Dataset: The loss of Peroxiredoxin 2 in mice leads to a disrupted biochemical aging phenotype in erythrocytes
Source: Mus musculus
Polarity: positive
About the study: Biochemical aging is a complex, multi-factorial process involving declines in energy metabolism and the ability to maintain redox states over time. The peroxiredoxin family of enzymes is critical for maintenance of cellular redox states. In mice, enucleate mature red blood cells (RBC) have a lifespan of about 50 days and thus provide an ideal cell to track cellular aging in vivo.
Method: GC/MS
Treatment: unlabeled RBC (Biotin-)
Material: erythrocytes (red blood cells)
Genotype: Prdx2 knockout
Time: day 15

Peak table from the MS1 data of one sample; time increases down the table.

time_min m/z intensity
14.49 267.1 1.8e5
14.49 145.3 9.1e4
14.49 117.1 8.7e4
14.49 279.5 9.1e4
14.49 77.3 6.1e4
14.50 325.1 2.3e5
14.50 401.2 7.3e4
14.50 253.1 6.6e4
14.50 417.1 6.6e4
14.50 121.0 7.5e4
14.50 431.3 6.8e4
14.51 59.1 1.0e5
14.51 399.1 6.4e4
14.51 197.3 7.0e4
14.52 280.5 2.4e5
14.52 269.2 7.7e4
14.52 283.6 7.0e4
14.52 428.8 7.5e4
14.52 299.1 1.4e5
14.52 89.0 6.7e4
14.53 311.2 7.5e4
14.54 340.3 1.1e5
14.54 414.8 9.1e4
14.54 130.7 7.5e4
14.54 146.3 1.5e5
14.54 343.2 1.5e5
14.54 415.2 9.4e4
14.54 297.2 7.1e4
14.55 129.5 7.5e4
14.55 146.0 7.2e4
14.55 300.1 6.4e4
14.56 205.9 2.5e5
14.56 219.2 8.1e4
14.56 93.1 7.5e4
14.56 328.0 6.5e4
14.56 280.6 2.8e5
14.56 324.8 1.6e5
14.56 205.0 1.1e5
14.56 134.2 7.1e4
14.56 149.2 9.3e4
14.56 195.0 6.8e4
14.57 197.1 6.7e4
14.57 118.6 6.6e4
14.58 252.3 6.3e4
14.58 253.2 7.3e4
14.59 117.0 9.3e4
14.59 251.1 9.3e4
14.59 354.3 7.3e4
14.59 57.2 6.6e4
14.60 429.1 2.3e5
14.60 251.8 6.7e4
14.60 401.1 9.0e4
14.60 220.4 7.6e4
14.60 357.2 6.2e4
14.61 192.6 1.4e5
14.61 203.1 6.9e4
14.61 146.6 2.9e5
14.61 339.8 6.7e4
14.61 82.2 6.6e4
14.62 430.1 1.1e5
14.62 116.8 6.5e4
14.62 222.2 6.4e4
14.62 294.8 6.2e4
14.63 81.2 8.0e4
14.63 146.2 1.1e5
14.63 279.4 7.4e4
14.64 355.1 1.5e5
14.64 81.0 6.6e4
14.64 399.1 6.3e4
14.64 163.1 1.1e5
14.64 295.2 6.6e4
14.64 204.0 1.1e5
14.64 356.1 9.4e4
14.64 223.1 7.0e4
14.65 119.3 2.8e5
14.65 205.3 2.1e5
14.65 190.2 1.9e5
14.65 177.1 1.3e5
14.65 103.1 1.1e5
14.65 118.6 1.0e5
14.65 111.0 6.5e4
14.65 120.0 6.4e4
14.65 119.0 3.0e5
14.65 134.1 1.9e5
14.65 220.2 8.8e4
14.65 91.1 8.0e4
14.65 69.2 7.1e4
14.65 118.1 6.3e4
14.65 161.0 6.2e4
14.66 131.1 1.0e5
14.66 176.6 1.0e5
14.66 431.1 6.1e4
14.66 115.1 7.3e4
14.66 252.2 6.5e4
14.67 66.1 6.4e4
14.68 93.0 9.2e4
14.68 95.3 7.2e4
14.70 355.0 2.0e5
14.70 279.3 6.4e4
14.71 328.1 2.4e5
14.71 357.3 2.1e5
14.71 371.3 2.0e5
14.71 356.3 1.9e5
14.71 324.5 1.3e5
14.71 289.3 1.3e5
14.71 463.5 1.1e5
14.71 242.9 8.4e4
14.71 434.4 6.2e4
14.71 140.1 2.5e5
14.71 60.1 1.7e5
14.71 100.2 1.5e5
14.71 344.1 1.3e5
14.71 448.5 1.2e5
14.71 293.2 9.3e4
14.72 342.2 2.6e5
14.72 54.0 2.0e5
14.72 345.4 1.4e5
14.72 288.3 1.4e5
14.72 87.1 1.3e5
14.72 323.4 1.3e5
14.72 316.3 1.2e5
14.72 280.3 1.1e5
14.72 362.5 9.6e4
14.72 238.5 8.1e4
14.72 431.3 8.1e4
14.72 291.4 6.9e4
14.72 184.7 3.0e5
14.72 324.1 2.7e5
14.72 243.3 2.6e5
14.72 300.4 2.6e5
14.72 154.3 2.5e5
14.72 230.2 2.5e5
14.72 297.3 2.4e5
14.72 210.2 2.4e5
14.72 114.1 2.3e5
14.72 242.3 2.2e5
14.72 253.2 2.2e5
14.72 258.3 2.1e5
14.72 312.3 2.1e5
14.72 351.0 2.1e5
14.72 287.2 2.0e5
14.72 271.3 1.8e5
14.72 315.3 1.7e5
14.72 244.4 1.7e5
14.72 226.2 1.6e5
14.72 350.3 1.6e5
14.72 252.2 1.6e5
14.72 286.3 1.4e5
14.72 250.2 1.4e5
14.72 298.3 1.4e5
14.72 88.1 1.2e5
14.72 441.0 1.2e5
14.72 317.3 1.1e5
14.72 346.4 1.1e5
14.72 349.6 1.1e5
14.72 270.4 1.0e5
14.72 453.7 8.4e4
14.72 321.5 8.3e4
14.72 361.6 7.9e4
14.72 224.1 7.9e4
14.72 425.6 6.2e4
14.72 451.4 6.1e4
14.73 65.1 3.0e5
14.73 267.1 2.3e5
14.73 239.2 2.2e5
14.73 365.2 2.0e5
14.73 287.5 1.9e5
14.73 456.6 1.9e5
14.73 364.2 1.7e5
14.73 310.7 1.7e5
14.73 272.6 1.7e5
14.73 244.1 1.6e5
14.73 430.2 1.6e5
14.73 251.1 1.5e5
14.73 225.3 1.5e5
14.73 240.2 1.4e5
14.73 285.4 1.4e5
14.73 363.3 1.3e5
14.73 295.3 1.3e5
14.73 272.1 1.2e5
14.73 416.4 1.2e5
14.73 290.4 9.0e4
14.73 348.3 8.3e4
14.73 345.7 8.0e4
14.73 401.3 7.8e4
14.73 454.3 7.2e4
14.73 387.3 6.7e4
14.73 415.1 1.3e5
14.73 269.1 1.2e5
14.73 401.0 7.6e4
14.73 266.0 7.3e4
14.74 264.7 9.2e4
14.75 117.7 1.2e5
14.75 296.2 7.7e4
14.76 205.3 1.9e5
14.76 325.3 1.9e5
14.76 356.2 8.4e4
14.76 87.2 7.3e4
14.76 123.3 6.2e4
14.77 325.9 1.1e5
14.77 222.2 6.9e4
14.77 162.4 6.2e4
14.77 72.1 2.0e5
14.77 97.3 9.4e4
14.77 503.2 6.1e4
14.78 279.8 9.4e4
14.78 430.3 9.3e4
14.78 278.5 6.7e4
14.78 326.2 1.0e5
14.79 118.8 1.1e5
14.79 137.1 7.6e4
14.79 163.3 1.0e5
14.79 250.1 7.2e4
14.80 204.3 7.8e4
14.80 284.0 9.3e4
14.80 312.1 7.8e4
14.81 205.0 1.8e5
14.81 339.4 9.0e4
14.81 329.1 1.2e5
14.81 399.1 6.2e4
14.82 279.7 9.1e4
14.82 266.2 7.8e4
14.82 280.3 1.3e5
14.82 219.1 9.4e4
14.82 197.2 8.5e4
14.82 248.7 8.1e4
14.82 340.1 9.2e4
14.82 313.3 6.6e4
14.83 115.0 7.9e4
14.84 71.4 7.7e4
14.84 188.9 6.5e4
14.84 66.0 6.1e4
14.84 190.5 1.2e5
14.84 146.0 7.3e4
14.84 264.4 6.4e4
14.85 76.9 1.2e5
14.85 266.3 1.1e5
14.85 357.1 6.6e4
14.86 135.2 1.6e5
14.86 327.4 1.3e5
14.86 222.2 8.1e4
14.87 210.1 9.0e4
14.87 431.3 6.6e4
14.87 145.1 9.8e4
14.87 285.1 7.4e4
14.88 132.4 1.2e5
14.88 279.7 1.1e5
14.88 194.2 8.4e4
14.88 120.9 7.6e4
14.88 357.0 6.6e4
14.88 87.1 6.2e4
14.89 280.5 1.9e5
14.89 401.1 7.5e4
14.89 201.2 6.7e4
14.89 81.2 6.7e4
14.89 95.2 1.0e5
14.89 414.7 6.3e4
14.90 313.5 7.4e4
14.90 205.0 1.6e5
14.91 145.5 7.5e4
14.91 92.7 6.3e4
14.91 134.7 6.5e4
14.91 277.6 6.1e4
14.92 431.2 8.0e4
14.92 269.2 9.9e4
14.92 357.1 8.0e4
14.92 328.1 8.0e4
14.93 204.5 1.1e5
14.93 430.0 8.0e4
14.93 295.1 7.5e4
14.94 354.4 6.3e4
14.94 205.4 1.7e5
14.94 118.8 1.6e5
14.94 266.2 8.8e4
14.94 85.1 6.6e4
14.94 97.2 6.2e4
14.94 94.9 8.5e4
14.94 356.2 8.3e4
14.94 76.9 7.5e4
14.95 326.1 1.2e5
14.95 401.3 6.1e4
14.96 132.1 1.2e5
14.96 268.1 9.2e4
14.96 87.0 7.9e4
14.96 146.3 1.1e5
14.96 337.3 6.4e4
14.96 203.2 8.1e4
14.97 219.1 7.8e4
14.97 161.1 6.6e4
14.97 223.1 6.9e4
14.98 343.1 1.7e5
14.98 93.1 8.5e4
14.98 195.2 7.7e4
14.98 295.2 6.9e4
14.98 204.7 1.3e5
14.98 197.3 7.6e4
14.98 178.8 6.9e4
14.99 430.2 1.1e5
14.99 344.1 6.6e4
14.99 97.3 6.3e4
14.99 248.6 6.1e4
14.99 96.8 8.9e4
14.99 179.1 8.1e4
14.99 313.2 6.3e4
14.99 119.0 1.1e5
14.99 161.1 7.0e4
15.00 129.0 1.2e5
15.00 130.9 1.1e5
15.00 253.1 9.3e4
15.00 324.1 7.2e4
15.00 103.1 6.4e4
15.00 57.1 8.7e4
15.00 146.1 7.6e4
15.01 95.2 1.2e5
15.01 340.1 9.2e4
15.01 134.3 7.2e4
15.01 131.3 1.1e5
15.01 190.0 8.4e4
15.02 429.1 2.1e5
15.02 431.2 6.9e4
15.02 81.1 6.5e4
15.02 132.6 1.9e5
15.02 285.2 6.1e4
15.03 354.9 1.7e5
15.03 219.1 9.4e4
15.03 76.7 6.9e4
15.04 135.1 1.3e5
15.04 204.3 9.7e4
15.04 196.9 6.6e4
15.04 220.2 6.1e4
15.05 430.2 1.2e5
15.05 415.2 1.2e5
15.05 95.3 8.5e4
15.06 339.5 7.2e4
15.06 131.1 9.3e4
15.06 416.3 6.6e4
15.06 221.1 2.1e5
15.06 162.9 9.6e4
15.06 415.4 9.0e4
15.06 279.9 8.6e4
15.06 67.1 6.6e4
15.07 428.8 9.1e4
15.07 132.2 7.7e4
15.07 165.1 6.3e4
15.07 177.1 1.2e5
15.08 355.2 2.3e5
15.08 189.0 8.6e4
15.08 118.7 6.1e4
15.08 77.1 1.0e5
15.08 89.1 6.2e4
15.09 249.1 1.1e5
15.09 59.2 1.3e5
15.09 132.2 1.2e5
15.09 354.9 1.0e5
15.09 299.2 1.0e5
15.09 328.0 8.8e4
15.10 71.2 7.1e4
15.10 339.2 6.7e4
15.10 222.9 6.6e4
15.10 324.3 6.9e4
15.10 313.2 6.5e4
15.11 205.1 2.0e5
15.11 135.2 1.1e5
15.11 263.1 6.2e4
15.12 280.3 1.4e5
15.12 279.9 1.1e5
15.13 72.0 1.3e5
15.13 203.4 1.0e5
15.13 204.7 8.8e4
15.14 267.9 8.4e4
15.14 190.4 1.0e5
15.14 134.0 7.7e4
15.14 399.0 7.0e4
15.14 177.3 6.2e4
15.14 135.0 1.2e5
15.14 163.0 9.3e4
15.15 55.1 1.1e5
15.15 189.9 6.4e4
15.15 96.9 1.0e5
15.15 102.9 8.5e4
15.15 357.0 6.4e4
15.16 356.2 1.0e5
15.16 197.0 8.5e4
15.16 134.5 9.6e4
15.16 223.1 6.7e4
15.16 339.8 8.9e4
15.16 295.2 7.6e4
15.16 115.1 6.9e4
15.17 203.9 7.8e4
15.17 71.4 6.2e4
15.17 220.1 7.6e4
15.17 179.1 7.0e4
15.17 132.1 6.6e4
15.17 116.5 6.6e4
15.17 285.1 6.1e4
15.18 357.3 6.8e4
15.18 340.4 1.4e5
15.18 222.2 7.8e4
15.18 266.2 1.2e5
15.18 354.7 8.1e4
